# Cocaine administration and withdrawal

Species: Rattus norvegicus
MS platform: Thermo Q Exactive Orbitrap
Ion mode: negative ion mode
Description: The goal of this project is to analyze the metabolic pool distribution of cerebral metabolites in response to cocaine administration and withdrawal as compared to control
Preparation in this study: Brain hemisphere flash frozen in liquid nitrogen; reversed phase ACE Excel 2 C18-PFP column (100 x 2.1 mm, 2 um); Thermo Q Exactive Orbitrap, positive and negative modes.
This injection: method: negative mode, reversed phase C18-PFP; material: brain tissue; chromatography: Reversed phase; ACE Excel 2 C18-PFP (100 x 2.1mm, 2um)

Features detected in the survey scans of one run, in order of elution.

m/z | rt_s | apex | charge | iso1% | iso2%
558.4 | 130 | 8.0e3 | - | - | -
992.0 | 130 | 7.7e3 | - | - | -
863.4 | 130 | 7.6e3 | - | - | -
316.2 | 130 | 7.2e3 | - | - | -
162.1 | 130 | 7.1e3 | - | - | -
667.0 | 130 | 7.0e3 | - | - | -
676.1 | 130 | 6.9e3 | - | - | -
677.2 | 130 | 6.6e3 | - | - | -
679.5 | 130 | 6.6e3 | - | - | -
527.3 | 130 | 6.5e3 | - | - | -
192.1 | 130 | 6.3e3 | - | - | -
214.2 | 130 | 6.3e3 | - | - | -
551.2 | 131 | 3.2e4 | - | - | -
552.2 | 131 | 2.1e4 | 1 | 53 | -
301.1 | 131 | 2.0e4 | - | - | -
445.2 | 131 | 1.9e4 | - | - | -
859.2 | 131 | 1.7e4 | - | - | -
860.2 | 131 | 1.5e4 | 1 | 43 | 22
223.2 | 131 | 1.5e4 | - | - | -
655.1 | 131 | 1.4e4 | 1 | 45 | -
444.3 | 131 | 1.2e4 | - | - | -
502.1 | 131 | 9.9e3 | - | - | -
582.3 | 131 | 9.3e3 | - | - | -
665.2 | 131 | 8.5e3 | - | - | -
651.2 | 131 | 8.4e3 | - | - | -
671.2 | 131 | 8.2e3 | - | - | -
675.1 | 131 | 7.7e3 | - | - | -
330.2 | 131 | 7.5e3 | - | - | -
523.2 | 131 | 7.2e3 | - | - | -
381.3 | 131 | 7.2e3 | - | - | -
506.2 | 131 | 7.1e3 | - | - | -
669.0 | 131 | 7.1e3 | 1 | 61 | -
653.2 | 131 | 7.0e3 | - | - | -
318.5 | 131 | 7.0e3 | 1 | 30 | -
521.3 | 131 | 6.9e3 | - | - | -
562.3 | 131 | 6.6e3 | - | - | -
525.2 | 131 | 6.4e3 | - | - | -
281.3 | 131 | 6.2e3 | - | - | -
329.2 | 131 | 6.2e3 | - | - | -
197.1 | 131 | 6.1e3 | - | - | -
